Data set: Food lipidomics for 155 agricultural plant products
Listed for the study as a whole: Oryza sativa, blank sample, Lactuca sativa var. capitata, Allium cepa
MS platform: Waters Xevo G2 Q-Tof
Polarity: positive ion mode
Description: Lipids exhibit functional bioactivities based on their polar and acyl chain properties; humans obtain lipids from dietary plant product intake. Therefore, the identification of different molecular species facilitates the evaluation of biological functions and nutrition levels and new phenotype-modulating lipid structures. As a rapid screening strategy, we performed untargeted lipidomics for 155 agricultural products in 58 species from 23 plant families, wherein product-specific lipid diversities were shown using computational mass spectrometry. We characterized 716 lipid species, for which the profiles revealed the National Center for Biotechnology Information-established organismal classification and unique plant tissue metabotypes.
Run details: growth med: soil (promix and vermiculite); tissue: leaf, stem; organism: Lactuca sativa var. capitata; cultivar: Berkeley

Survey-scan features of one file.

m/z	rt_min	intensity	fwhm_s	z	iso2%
188.955	4.83	3.4e2	11	-	-
854.619	4.83	3.2e2	10	-	-
963.596	4.87	1.4e3	15	1	-
990.704	4.87	1.0e3	5	-	-
746.567	4.87	6.4e2	10	-	-
613.469	4.87	6.0e2	13	-	-
826.627	4.89	6.9e2	12	-	-
662.564	4.89	6.9e2	8	-	-
747.600	4.89	6.4e2	11	1	-
902.551	4.89	5.2e2	5	-	-
750.620	4.89	3.4e2	11	-	-
597.458	4.89	3.0e2	16	-	-
949.596	4.92	1.4e3	15	-	-
561.488	4.92	4.4e2	8	-	-
167.034	4.92	3.4e2	28	-	-
169.126	4.92	3.3e2	11	-	-
762.596	4.94	9.3e2	6	-	-
568.416	4.94	8.6e2	9	-	-
147.934	4.94	7.6e2	9	-	-
448.829	4.94	6.9e2	5	-	-
567.415	4.94	6.8e2	9	-	-
785.589	4.96	1.4e3	14	-	-
448.842	4.96	7.4e2	10	2	-
610.577	4.96	6.7e2	5	-	-
661.560	4.96	4.4e2	3	-	-
713.507	4.96	3.4e2	4	-	-
894.515	4.98	1.0e3	7	-	-
998.716	4.98	7.6e2	4	-	-
924.697	4.98	5.7e2	9	-	-
925.722	4.98	3.7e2	4	-	-
585.426	4.99	5.7e2	4	-	-
889.536	4.99	4.8e2	3	-	-
549.487	4.99	4.2e2	6	-	-
764.607	4.99	3.2e2	8	-	-
622.536	5.00	6.5e2	4	-	-
762.606	5.00	4.9e2	7	-	-
599.458	5.00	4.5e2	11	-	-
791.613	5.00	3.6e2	6	-	-
912.535	5.01	7.6e2	8	1	-
978.621	5.01	7.4e2	8	-	-
1037.647	5.01	4.9e2	10	-	-
856.690	5.02	1.1e3	6	-	-
668.614	5.02	8.9e2	5	-	-
811.591	5.02	7.8e2	7	-	-
991.627	5.02	6.2e2	8	1	-
924.520	5.02	5.4e2	3	-	-
827.623	5.02	5.2e2	8	-	-
1021.676	5.02	3.5e2	8	-	-
622.562	5.02	3.4e2	8	-	-
1016.724	5.04	1.2e3	6	-	-
690.513	5.04	6.5e2	15	-	-
798.626	5.04	4.0e2	17	-	-
1037.672	5.04	3.8e2	14	-	-
639.579	5.07	1.5e3	8	-	-
774.585	5.07	1.4e3	6	-	-
798.595	5.07	1.3e3	8	1	-
842.591	5.07	1.3e3	16	-	-
666.584	5.07	7.3e2	7	-	-
147.932	5.07	7.0e2	14	-	-
149.024	5.07	5.7e2	26	-	-
723.542	5.07	4.1e2	8	-	-
977.641	5.07	4.0e2	22	-	-
663.570	5.07	4.0e2	7	-	-
759.551	5.11	1.4e3	10	-	-
959.557	5.11	7.9e2	6	-	-
338.286	5.11	6.2e2	8	-	-
188.957	5.11	5.3e2	8	-	-
958.566	5.12	1.5e3	7	-	-
714.509	5.12	9.5e2	10	1	-
581.471	5.12	6.8e2	14	-	-
712.485	5.12	6.2e2	11	-	-
601.518	5.12	5.7e2	6	-	-
486.427	5.14	1.2e3	10	-	-
917.554	5.16	3.3e2	12	-	-
615.242	5.21	8.6e2	6	-	-
893.781	5.23	1.3e3	7	-	-
895.049	5.23	6.2e2	5	-	-
894.037	5.23	6.0e2	4	-	-
1339.809	5.24	9.4e2	7	2	-
894.195	5.24	7.9e2	9	-	-
680.618	5.24	7.8e2	12	-	-
895.932	5.24	6.9e2	7	-	-
1000.749	5.26	5.0e2	7	-	-
897.658	5.26	3.6e2	11	-	-
939.558	5.28	1.0e3	11	-	-
981.525	5.28	9.3e2	7	-	-
926.531	5.28	4.0e2	10	-	-
616.243	5.28	3.2e2	9	-	-
870.706	5.31	1.0e3	11	-	-
824.620	5.31	8.5e2	7	-	-
612.487	5.31	6.7e2	6	-	-
781.532	5.31	6.3e2	13	-	-
790.628	5.31	5.2e2	9	-	-
903.587	5.31	4.3e2	7	-	-
784.582	5.34	1.2e3	26	-	-
887.579	5.34	1.1e3	13	-	-
568.417	5.34	5.6e2	13	-	-
149.932	5.37	8.1e2	32	-	-
842.643	5.37	5.8e2	7	-	-
760.578	5.40	1.4e3	48	1	-
696.665	5.40	6.8e2	8	-	-
868.644	5.40	5.4e2	11	-	-
167.036	5.40	4.2e2	11	-	-
580.543	5.40	3.2e2	10	-	-
787.615	5.42	9.9e2	19	-	-
778.533	5.42	6.0e2	11	-	-
816.574	5.42	3.9e2	14	-	-
392.287	5.42	3.4e2	13	-	-
874.549	5.45	1.4e3	11	-	-
825.683	5.45	1.3e3	9	-	-
976.735	5.45	9.4e2	11	-	-
785.590	5.45	6.2e2	18	-	-
567.422	5.45	5.7e2	14	-	-
748.599	5.45	5.3e2	11	-	-
149.026	5.45	4.6e2	10	-	-
555.455	5.45	4.1e2	11	-	-
870.583	5.45	4.0e2	13	-	-
577.514	5.47	1.3e3	9	-	-
812.606	5.47	1.3e3	11	-	-
1003.745	5.47	1.1e3	9	-	-
768.642	5.47	1.1e3	8	-	-
147.932	5.47	9.6e2	16	-	-
748.622	5.47	9.3e2	8	-	-
597.421	5.47	9.2e2	12	-	-
191.107	5.47	7.9e2	6	-	-
845.601	5.47	7.5e2	13	-	-
870.618	5.50	1.2e3	21	-	-
598.470	5.50	6.0e2	20	-	-
1020.786	5.50	4.2e2	13	-	-
171.147	5.50	4.2e2	18	-	-
893.388	5.52	9.5e2	8	-	-
905.572	5.52	7.2e2	9	-	-
688.482	5.52	4.7e2	41	-	-
713.493	5.52	4.3e2	22	-	-
916.516	5.55	5.6e2	8	-	-
575.513	5.55	5.5e2	10	-	-
939.526	5.55	4.0e2	6	-	-
550.416	5.58	1.4e3	9	-	-
915.523	5.58	1.1e3	8	-	-
937.540	5.58	6.9e2	8	-	-
803.646	5.58	5.9e2	9	-	-
392.280	5.58	3.1e2	19	-	-
604.536	5.60	6.8e2	8	-	-
664.594	5.60	6.6e2	5	-	-
886.537	5.60	5.5e2	9	-	-
952.728	5.60	4.7e2	8	-	-
621.537	5.60	4.4e2	8	-	-
713.502	5.60	3.9e2	18	-	-
665.581	5.60	3.5e2	10	-	-
593.597	5.62	1.4e3	5	-	-
714.499	5.62	8.8e2	28	-	-
712.488	5.62	7.4e2	25	-	-
563.504	5.62	6.5e2	12	-	-
1563.169	5.62	4.9e2	13	-	-
896.661	5.62	4.1e2	7	-	-
858.716	5.62	3.1e2	7	-	-
859.634	5.63	1.4e3	3	-	-
666.642	5.63	7.2e2	9	-	-
842.559	5.63	3.2e2	8	-	-
568.434	5.65	9.8e2	5	-	-
1192.852	5.65	7.9e2	11	1	-
671.649	5.65	6.9e2	7	-	-
1575.182	5.67	1.5e3	9	1	-
190.958	5.67	1.4e3	21	-	-
945.583	5.67	7.7e2	11	-	-
993.630	5.67	7.6e2	11	-	-
678.634	5.67	7.2e2	7	-	-
886.565	5.67	5.9e2	13	-	-
664.628	5.67	4.7e2	7	-	-
392.288	5.67	3.0e2	10	-	-
1003.765	5.69	1.4e3	6	-	-
992.614	5.69	1.3e3	10	-	-
898.698	5.69	8.5e2	4	-	-
769.712	5.69	6.7e2	9	-	-
996.784	5.69	6.6e2	9	-	-
149.027	5.69	5.7e2	10	-	-
779.534	5.69	4.5e2	23	-	-
716.521	5.69	3.4e2	14	-	-
804.667	5.72	9.8e2	13	-	-
1071.800	5.72	8.2e2	7	-	-
169.134	5.72	5.0e2	25	-	-
770.638	5.75	1.1e3	20	1	-
170.130	5.75	7.9e2	29	-	-
425.802	5.75	6.5e2	10	-	-
842.534	5.75	4.0e2	14	-	-
895.558	5.78	9.5e2	13	-	-
575.496	5.78	6.5e2	24	-	-
710.466	5.78	4.2e2	10	-	-
664.582	5.78	3.4e2	7	-	-
714.514	5.82	9.8e2	25	-	-
391.287	5.82	8.4e2	18	-	-
409.378	5.82	7.6e2	17	-	-
896.680	5.84	1.3e3	15	-	-
802.646	5.84	1.0e3	15	-	-
597.463	5.84	5.3e2	17	-	-
803.612	5.84	4.4e2	11	-	-
429.371	5.87	7.5e2	43	-	-
882.693	5.87	6.7e2	16	-	-
892.561	5.87	5.0e2	17	-	-
910.679	5.87	4.1e2	13	-	-
